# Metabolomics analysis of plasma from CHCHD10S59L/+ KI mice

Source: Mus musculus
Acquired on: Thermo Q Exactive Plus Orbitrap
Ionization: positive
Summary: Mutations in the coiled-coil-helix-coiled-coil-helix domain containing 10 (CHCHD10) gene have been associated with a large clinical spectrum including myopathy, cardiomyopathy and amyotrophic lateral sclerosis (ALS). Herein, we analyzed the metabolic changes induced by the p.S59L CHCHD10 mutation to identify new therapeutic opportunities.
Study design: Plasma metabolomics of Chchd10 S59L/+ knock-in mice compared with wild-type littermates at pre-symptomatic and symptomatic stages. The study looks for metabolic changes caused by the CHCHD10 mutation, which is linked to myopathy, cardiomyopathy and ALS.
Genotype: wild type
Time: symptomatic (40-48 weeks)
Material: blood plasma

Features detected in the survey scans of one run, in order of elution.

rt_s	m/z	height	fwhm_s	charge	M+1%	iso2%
9	80.050	2.9e5	32	-	-	-
9	102.092	3.8e5	8	-	-	-
9	72.082	3.1e5	17	-	-	-
26	149.024	3.8e5	26	-	-	-
28	83.061	1.6e6	65	1	5	-
28	100.076	4.1e5	49	-	-	-
28	73.029	2.6e5	2	-	-	-
30	124.087	5.5e5	55	-	-	-
30	102.092	4.1e5	16	-	-	-
32	139.123	9.8e5	13	1	9	-
33	75.101	4.2e5	8	-	-	-
35	72.082	3.2e5	31	-	-	-
36	120.102	4.0e5	37	-	-	-
37	75.101	3.1e5	2	-	-	-
40	73.029	2.4e5	3	-	-	-
42	120.102	3.5e5	4	-	-	-
43	114.067	3.6e5	9	-	-	-
48	102.092	3.7e5	18	-	-	-
50	111.092	3.3e5	17	-	-	-
51	130.160	4.1e5	15	-	-	-
53	120.102	3.9e5	20	-	-	-
55	114.067	3.3e5	10	-	-	-
56	104.071	2.9e5	3	-	-	-
57	70.066	3.0e5	5	-	-	-
58	124.087	4.9e5	15	-	-	-
60	70.066	3.0e5	6	-	-	-
60	104.071	2.8e5	10	-	-	-
61	255.066	5.6e5	3	1	18	-
61	293.154	2.6e5	2	1	15	-
63	243.102	5.1e5	3	-	-	-
63	133.053	3.2e5	2	-	-	-
64	134.060	1.7e6	3	1	9	-
64	441.135	5.3e5	3	2	51	-
66	764.643	1.1e6	3	-	-	-
66	806.653	8.7e5	3	-	-	-
66	792.674	8.4e5	3	1	50	-
66	790.659	6.4e5	3	1	54	-
66	752.643	5.3e5	3	1	51	-
66	869.727	4.6e5	4	-	-	-
66	792.601	3.1e5	3	1	74	-
66	818.619	2.8e5	3	-	-	-
66	762.629	2.6e5	3	-	-	-
66	848.774	2.5e5	3	-	-	-
66	766.658	1.4e6	3	1	46	-
66	331.043	1.1e6	3	-	-	-
66	780.637	9.7e5	3	1	59	-
66	782.653	9.6e5	3	1	58	-
66	808.669	9.1e5	3	1	45	20
66	722.594	6.8e5	2	-	-	-
66	741.552	6.3e5	3	-	-	-
66	778.622	6.0e5	3	1	48	-
66	795.620	5.4e5	3	-	-	-
66	804.638	5.1e5	3	1	57	-
66	778.659	4.8e5	3	1	69	-
66	776.643	4.7e5	2	1	38	-
66	792.638	4.7e5	3	-	-	-
66	603.537	4.3e5	3	-	-	-
66	790.622	3.8e5	3	1	64	-
66	836.628	3.7e5	3	-	-	-
66	820.669	3.5e5	3	1	57	-
66	768.636	3.5e5	2	-	-	-
66	269.212	3.4e5	3	-	-	-
66	818.653	3.2e5	2	1	64	-
66	796.669	3.2e5	2	1	61	-
66	251.086	3.0e5	3	-	-	-
66	682.617	2.9e5	3	1	45	-
66	822.685	2.5e5	3	-	-	-
66	776.235	2.5e5	1	-	-	-
66	767.625	2.4e5	2	-	-	-
66	750.626	4.4e5	3	1	49	-
66	601.521	3.8e5	4	-	-	-
66	636.558	3.8e5	3	-	-	-
66	319.285	3.4e5	4	-	-	-
66	748.612	3.1e5	3	-	-	-
66	638.574	2.8e5	3	-	-	-
66	297.234	2.5e5	3	-	-	-
66	762.595	2.5e5	3	-	-	-
67	679.568	1.7e6	3	1	44	15
67	279.196	9.5e5	4	-	-	-
67	820.632	8.3e5	3	1	61	-
67	631.495	8.2e5	4	-	-	-
67	577.521	7.1e5	4	1	45	-
67	575.506	6.2e5	4	1	47	-
67	806.617	5.0e5	3	-	-	-
67	652.554	5.0e5	3	1	46	-
67	794.653	4.5e5	3	1	51	-
67	807.657	4.0e5	4	-	-	-
67	336.312	3.6e5	4	-	-	-
67	788.644	3.1e5	3	-	-	-
67	670.561	2.9e5	2	-	-	-
67	162.136	2.5e5	5	-	-	-
67	634.543	2.5e5	2	-	-	-
67	723.523	2.5e5	2	-	-	-
67	750.592	2.4e5	2	-	-	-
67	416.269	2.4e5	2	-	-	-
67	724.575	2.4e5	2	-	-	-
67	736.591	1.5e6	3	1	48	-
67	740.549	1.3e6	3	-	-	-
67	712.592	1.2e6	3	1	52	-
67	738.603	1.2e6	3	1	49	26
67	695.562	1.2e6	3	-	-	-
67	383.367	1.0e6	6	-	-	-
67	794.617	1.0e6	3	-	-	-
67	632.397	9.8e5	3	1	43	-
67	605.480	7.0e5	4	1	49	-
67	822.647	6.9e5	3	1	52	-
67	261.186	6.1e5	4	-	-	-
67	203.180	6.1e5	7	-	-	-
67	589.484	5.6e5	4	1	58	-
67	765.646	5.1e5	3	-	-	-
67	687.574	4.8e5	3	1	55	-
67	711.559	4.6e5	3	-	-	-
67	810.612	4.6e5	3	1	51	-
67	626.538	4.2e5	4	-	-	-
67	766.622	4.1e5	3	-	-	-
67	728.585	3.8e5	4	1	56	-
67	635.525	3.7e5	4	-	-	-
67	684.543	3.7e5	3	-	-	-
67	766.556	3.6e5	2	-	-	-
67	782.616	3.5e5	2	-	-	-
67	824.662	3.5e5	2	-	-	-
67	710.575	3.5e5	3	-	-	-
67	812.625	3.2e5	3	-	-	-
67	742.553	2.9e5	4	-	-	-
67	629.480	2.8e5	5	-	-	-
67	793.641	2.7e5	3	-	-	-
67	691.534	2.6e5	3	-	-	-
67	603.464	2.6e5	2	-	-	-
67	685.558	2.5e5	2	-	-	-
67	723.596	2.5e5	3	-	-	-
67	808.596	2.4e5	2	-	-	-
67	702.216	2.4e5	2	3	149	-
67	768.580	2.0e6	4	1	55	-
67	714.606	1.3e6	4	1	57	-
67	719.564	1.3e6	4	1	42	-
67	666.533	1.2e6	3	1	42	-
67	640.518	1.2e6	3	1	55	-
67	752.585	1.2e6	4	1	47	-
67	668.548	8.4e5	4	1	45	-
67	784.575	7.8e5	5	1	46	-
67	128.063	7.2e5	7	-	-	-
67	733.543	7.0e5	5	1	53	-
67	648.392	6.6e5	3	1	45	-
67	796.631	6.3e5	3	1	55	-
67	701.553	5.8e5	5	1	62	-
67	808.632	5.6e5	3	1	56	-
67	189.164	5.6e5	6	-	-	-
67	780.602	5.4e5	3	-	-	-
67	397.348	5.3e5	5	-	-	-
67	680.482	5.3e5	3	1	43	-
67	764.607	5.2e5	3	1	38	-
67	617.516	5.1e5	3	1	57	-
67	703.568	5.0e5	4	1	62	-
67	219.211	5.0e5	6	-	-	-
67	397.384	4.8e5	5	-	-	-
67	710.556	4.4e5	3	-	-	-
67	287.274	4.1e5	5	-	-	-
67	801.554	3.4e5	3	-	-	-
67	750.566	3.4e5	3	-	-	-
67	273.259	3.0e5	5	-	-	-
67	778.590	2.9e5	3	-	-	-
67	724.612	2.9e5	2	-	-	-
67	776.607	2.9e5	2	-	-	-
67	610.542	2.8e5	3	-	-	-
67	810.647	2.8e5	2	-	-	-
67	708.542	2.7e5	2	-	-	-
67	659.542	2.7e5	3	-	-	-
67	726.593	2.6e5	2	-	-	-
67	834.649	2.4e5	3	-	-	-
68	615.370	1.1e6	3	1	48	-
68	243.211	9.6e5	6	-	-	-
68	385.338	9.2e5	5	-	-	-
68	257.227	6.6e5	5	-	-	-
68	591.501	5.3e5	3	1	35	-
68	709.544	4.5e5	3	-	-	-
68	316.200	3.8e5	4	-	-	-
68	632.498	3.4e5	4	-	-	-
68	297.186	2.8e5	3	-	-	-
68	638.502	2.6e5	3	-	-	-
68	153.128	2.5e5	2	-	-	-
68	633.511	9.6e5	3	1	35	-
68	717.548	5.8e5	4	-	-	-
68	215.180	5.0e5	6	-	-	-
68	657.343	4.6e5	3	-	-	-
68	381.353	4.2e5	5	-	-	-
68	217.196	3.8e5	6	-	-	-
68	664.517	3.6e5	3	-	-	-
68	558.490	3.5e5	3	-	-	-
68	628.197	3.4e5	2	-	-	-
68	724.539	3.2e5	4	1	68	-
68	656.512	3.2e5	3	-	-	-
68	631.365	2.9e5	3	-	-	-
68	345.171	2.8e5	3	-	-	-
68	576.467	2.8e5	2	-	-	-
68	766.586	2.7e5	3	-	-	-
68	148.121	2.7e5	4	-	-	-
68	794.582	2.5e5	2	-	-	-
68	754.600	1.7e6	3	1	52	-
68	621.313	1.3e6	3	1	35	-
68	347.186	1.1e6	4	-	-	-
68	638.339	7.2e5	3	1	36	-
68	607.496	7.1e5	4	1	53	-
68	339.290	6.0e5	5	-	-	-
68	735.557	5.2e5	4	-	-	-
68	615.501	4.6e5	4	1	49	-
68	574.485	3.5e5	2	-	-	-
68	536.167	3.3e5	3	-	-	-
68	195.102	3.2e5	3	-	-	-
68	155.086	2.9e5	5	-	-	-
68	551.411	2.9e5	2	-	-	-
68	675.538	2.8e5	4	-	-	-
68	203.144	2.6e5	1	-	-	-
68	781.605	2.5e5	3	-	-	-
68	313.290	2.4e5	3	-	-	-
68	365.197	1.1e6	6	-	-	-
68	313.275	6.2e5	5	-	-	-
68	721.578	5.4e5	4	-	-	-
68	371.103	4.9e5	3	-	-	-
68	259.243	4.4e5	5	-	-	-
68	682.528	4.2e5	3	-	-	-
68	680.512	3.9e5	3	-	-	-
68	229.196	3.9e5	5	-	-	-
68	249.149	3.3e5	4	-	-	-
68	375.218	2.5e5	4	-	-	-
69	682.366	9.8e5	3	1	40	-
69	223.064	2.8e5	2	-	-	-
69	698.524	2.8e5	3	-	-	-
69	295.191	2.4e5	2	-	-	-
69	642.533	7.8e5	3	1	42	-
69	696.507	5.1e5	3	-	-	-
69	329.176	5.0e5	3	-	-	-
69	365.321	4.9e5	5	-	-	-
69	661.558	4.6e5	4	-	-	-
69	381.317	4.2e5	5	-	-	-
69	749.538	3.8e5	5	-	-	-
69	493.390	3.2e5	6	-	-	-
69	800.571	2.8e5	3	-	-	-
69	545.368	2.7e5	2	-	-	-
69	183.102	2.6e5	3	-	-	-
69	337.275	2.6e5	5	-	-	-
69	431.180	1.6e6	3	1	31	-
69	472.335	1.3e6	2	1	39	38
69	419.317	1.0e6	3	1	28	-
69	391.285	8.9e5	4	-	-	-
69	367.213	8.5e5	5	-	-	-
69	770.594	8.2e5	4	1	47	-
69	460.296	6.5e5	2	-	-	-
69	363.182	5.1e5	4	-	-	-
69	363.312	4.6e5	2	-	-	-
69	751.553	4.6e5	5	-	-	-
69	337.025	4.6e5	3	-	-	-
69	430.289	4.2e5	2	-	-	-
69	467.375	4.1e5	4	-	-	-
69	384.371	3.4e5	5	-	-	-
69	325.202	3.4e5	3	-	-	-
69	614.481	2.6e5	2	-	-	-
69	408.370	2.5e5	2	-	-	-
69	149.024	1.2e6	5	-	-	-
69	484.307	1.0e6	3	-	-	-
69	380.338	7.0e5	2	-	-	-
69	463.380	5.5e5	3	-	-	-
69	227.128	4.8e5	5	-	-	-
69	141.070	4.4e5	6	-	-	-
69	313.181	4.1e5	4	-	-	-
69	786.590	3.9e5	4	-	-	-
69	305.176	3.5e5	3	-	-	-
69	229.144	3.0e5	3	-	-	-
69	348.190	2.5e5	4	-	-	-
69	694.491	2.5e5	3	-	-	-
70	395.244	1.1e6	3	1	30	-
70	544.365	7.7e5	4	-	-	-
70	513.286	7.6e5	3	-	-	-
70	435.396	6.3e5	4	-	-	-
70	574.449	5.9e5	3	-	-	-
70	386.351	5.7e5	5	-	-	-
70	528.428	5.5e5	3	1	43	-
70	461.400	4.0e5	3	-	-	-
70	403.234	3.6e5	2	-	-	-
70	381.192	5.2e5	5	-	-	-
70	387.327	3.4e5	2	-	-	-
70	137.060	3.3e5	5	-	-	-
70	237.113	2.6e5	2	-	-	-
70	500.302	5.5e5	3	-	-	-
70	325.275	4.3e5	2	-	-	-
70	145.065	3.2e5	4	-	-	-
70	73.029	2.8e5	3	-	-	-
70	333.171	9.4e5	3	-	-	-
70	326.234	9.1e5	4	-	-	-
70	317.176	5.4e5	3	-	-	-
70	397.311	4.3e5	4	-	-	-
70	201.128	4.2e5	2	-	-	-
70	285.222	3.7e5	1	-	-	-
70	556.386	2.8e5	2	-	-	-
71	327.232	1.2e6	3	-	-	-
71	321.243	1.2e6	3	-	-	-
71	103.055	1.1e6	6	-	-	-
71	219.175	9.1e5	9	-	-	-
71	129.070	9.0e5	9	-	-	-
71	104.063	9.0e5	2	-	-	-
71	478.463	8.3e5	3	-	-	-
71	424.365	7.8e5	2	-	-	-
71	85.065	7.7e5	2	-	-	-
71	69.034	6.0e5	1	-	-	-
71	336.226	5.6e5	5	-	-	-
71	241.196	5.1e5	3	-	-	-
71	203.107	4.9e5	4	-	-	-
71	111.045	4.3e5	2	-	-	-
71	231.211	4.1e5	2	-	-	-
71	485.016	2.8e5	1	-	-	-
71	252.160	1.9e6	2	-	-	-
71	325.238	1.7e6	3	-	-	-
71	169.086	1.4e6	3	-	-	-
71	307.227	1.3e6	4	-	-	-
71	115.055	1.3e6	9	-	-	-
71	217.123	1.2e6	4	-	-	-
71	235.134	1.1e6	3	-	-	-
71	638.517	1.1e6	2	-	-	-
71	233.227	9.8e5	3	-	-	-
71	305.248	9.2e5	2	-	-	-
71	323.259	8.7e5	3	-	-	-
71	364.205	8.7e5	3	-	-	-
71	259.206	8.5e5	4	-	-	-
71	221.118	7.9e5	3	-	-	-
71	187.097	7.5e5	4	-	-	-
71	481.260	6.9e5	3	-	-	-
71	187.112	6.4e5	4	-	-	-
71	143.086	6.2e5	6	-	-	-
71	301.181	5.3e5	3	-	-	-
71	257.190	5.1e5	3	-	-	-
71	116.053	4.8e5	2	-	-	-
71	201.164	4.6e5	7	-	-	-
71	99.045	4.5e5	2	-	-	-
71	485.575	4.1e5	2	-	-	-
71	251.201	1.9e6	3	-	-	-
71	319.228	1.8e6	6	-	-	-
71	516.334	1.6e6	2	1	35	-
71	256.155	1.5e6	2	-	-	-
71	543.345	1.0e6	2	-	-	-
71	379.249	7.8e5	4	-	-	-
71	129.091	7.0e5	5	-	-	-
71	276.205	6.9e5	3	-	-	-
71	392.390	6.8e5	2	-	-	-
71	307.264	6.5e5	3	-	-	-
71	157.123	5.5e5	4	-	-	-
71	234.149	5.3e5	2	-	-	-
71	273.186	4.9e5	3	-	-	-
71	85.029	4.8e5	2	-	-	-
71	205.159	4.5e5	2	-	-	-
71	400.331	4.4e5	3	-	-	-
71	223.170	4.3e5	3	-	-	-
72	354.374	1.8e6	2	1	30	-
72	385.348	1.7e6	9	-	-	-
72	422.401	1.6e6	2	-	-	-
72	269.212	1.6e6	2	-	-	-
72	165.091	1.1e6	5	-	-	-
72	265.217	1.1e6	3	-	-	-
72	413.245	9.8e5	3	-	-	-
72	121.065	7.0e5	4	-	-	-
72	249.222	6.9e5	2	-	-	-
72	263.201	6.2e5	3	-	-	-
72	236.201	5.9e5	2	-	-	-
72	314.270	5.7e5	2	-	-	-
72	161.096	5.0e5	7	-	-	-
72	242.176	1.9e6	3	-	-	-
72	235.170	1.5e6	5	-	-	-
72	238.144	1.2e6	3	-	-	-
72	213.149	1.2e6	5	-	-	-
72	313.238	1.1e6	3	-	-	-
72	85.065	1.0e6	4	-	-	-
72	352.358	7.4e5	2	-	-	-
72	197.154	5.6e5	2	-	-	-
72	281.248	5.4e5	3	-	-	-
72	399.194	5.3e5	2	-	-	-
72	197.118	4.9e5	2	-	-	-
72	207.175	4.3e5	2	-	-	-
72	624.501	4.3e5	3	-	-	-
72	249.113	4.3e5	3	-	-	-
72	113.097	4.2e5	2	-	-	-
72	421.319	2.0e6	3	-	-	-
72	207.139	1.5e6	5	-	-	-
72	523.248	1.2e6	2	-	-	-
72	454.391	1.2e6	4	-	-	-
72	366.228	1.2e6	3	-	-	-
72	340.322	1.1e6	2	-	-	-
72	206.154	1.0e6	3	-	-	-
72	71.086	9.9e5	1	-	-	-
72	303.306	6.9e5	1	-	-	-
72	407.303	6.9e5	2	-	-	-
72	229.180	6.2e5	1	-	-	-
72	247.134	6.0e5	3	-	-	-
72	95.050	5.3e5	3	-	-	-
72	298.312	2.0e6	3	-	-	-
72	399.148	1.8e6	3	-	-	-
72	272.223	1.7e6	3	-	-	-
72	406.369	1.5e6	4	-	-	-
72	516.297	1.3e6	3	-	-	-
72	72.045	1.1e6	2	-	-	-
72	327.217	8.8e5	3	-	-	-
72	83.050	8.2e5	5	-	-	-
72	324.327	7.6e5	2	-	-	-
